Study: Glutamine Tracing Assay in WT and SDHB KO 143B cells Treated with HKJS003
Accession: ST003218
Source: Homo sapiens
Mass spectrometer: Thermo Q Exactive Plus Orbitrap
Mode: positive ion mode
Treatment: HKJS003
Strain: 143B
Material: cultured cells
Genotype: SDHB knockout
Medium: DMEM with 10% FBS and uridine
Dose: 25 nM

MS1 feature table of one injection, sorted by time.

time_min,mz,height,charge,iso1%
4.52,246.153,3.3e4,-,-
4.52,590.273,3.2e4,-,-
4.55,258.074,5.0e5,-,-
4.55,461.211,4.3e5,1,30
4.55,221.116,3.1e5,-,-
4.55,193.097,3.0e5,1,17
4.55,483.193,2.6e5,1,28
4.55,324.091,2.3e5,-,-
4.55,246.114,2.3e5,1,13
4.55,447.214,1.5e5,-,-
4.55,280.056,1.1e5,-,-
4.55,492.272,7.5e4,-,-
4.55,160.097,7.1e4,-,-
4.55,245.118,6.0e4,-,-
4.55,144.175,6.0e4,-,-
4.55,506.178,4.4e4,-,-
4.55,182.056,4.0e4,-,-
4.55,345.077,3.6e4,-,-
4.55,162.112,3.5e4,-,-
4.55,83.049,3.4e4,-,-
4.55,363.310,3.1e4,-,-
4.55,508.342,2.7e4,-,-
4.57,139.053,4.7e5,-,-
4.57,167.093,4.5e5,-,-
4.57,264.082,4.4e5,1,10
4.57,123.056,4.2e5,-,-
4.57,140.050,1.8e5,-,-
4.57,160.076,1.7e5,-,-
4.57,126.066,1.4e5,-,-
4.57,91.055,1.1e5,-,-
4.57,298.096,7.4e4,-,-
4.57,142.086,7.2e4,-,-
4.57,118.091,5.6e4,-,-
4.57,314.092,4.7e4,-,-
4.57,432.280,4.3e4,-,-
4.57,126.055,4.0e4,-,-
4.57,96.056,3.7e4,-,-
4.59,137.059,3.8e5,-,-
4.59,209.103,1.3e5,-,-
4.59,220.135,1.1e5,-,-
4.59,614.484,7.4e4,-,-
4.59,290.124,7.1e4,-,-
4.59,147.078,5.2e4,-,-
4.59,355.112,4.9e4,-,-
4.59,213.149,4.5e4,-,-
4.59,154.098,4.3e4,-,-
4.59,206.154,3.9e4,-,-
4.59,195.113,3.6e4,-,-
4.59,221.153,2.7e4,-,-
4.62,120.081,5.3e5,-,-
4.62,86.097,4.7e5,-,-
4.62,174.113,9.0e4,-,-
4.62,499.167,7.4e4,-,-
4.62,320.077,6.2e4,-,-
4.62,521.149,5.2e4,-,-
4.62,424.051,4.4e4,-,-
4.62,397.178,4.1e4,-,-
4.62,198.092,3.6e4,-,-
4.62,221.075,3.2e4,-,-
4.62,131.165,3.1e4,-,-
4.62,183.149,2.7e4,-,-
4.62,181.122,2.4e4,-,-
4.64,505.174,1.5e5,-,-
4.64,323.095,5.6e4,-,-
4.64,98.097,5.4e4,-,-
4.64,125.038,5.3e4,-,-
4.64,140.107,5.2e4,-,-
4.64,220.155,4.6e4,-,-
4.64,89.060,4.1e4,-,-
4.64,515.413,4.0e4,-,-
4.64,72.045,3.6e4,-,-
4.64,126.128,2.7e4,-,-
4.67,115.087,2.7e5,-,-
4.67,138.066,9.9e4,-,-
4.67,180.077,8.0e4,-,-
4.67,118.083,5.1e4,-,-
4.69,115.063,5.5e5,-,-
4.69,83.061,4.8e5,-,-
4.69,114.056,6.3e4,-,-
4.69,130.155,3.8e4,-,-
4.71,152.022,1.7e5,-,-
4.71,355.159,1.3e5,-,-
4.71,366.152,8.1e4,-,-
4.71,182.106,7.0e4,-,-
4.71,171.153,4.0e4,-,-
4.71,100.040,3.1e4,-,-
4.71,139.988,3.1e4,-,-
4.74,175.087,2.6e5,-,-
4.74,354.120,1.5e5,-,-
4.74,333.177,1.5e5,-,-
4.74,167.154,1.2e5,-,-
4.74,475.170,6.7e4,-,-
4.74,388.342,6.4e4,-,-
4.74,182.081,5.9e4,-,-
4.74,177.075,5.8e4,-,-
4.74,405.199,5.4e4,-,-
4.76,291.049,7.6e4,-,-
4.76,228.123,6.7e4,-,-
4.76,259.077,6.6e4,-,-
4.76,101.071,5.8e4,-,-
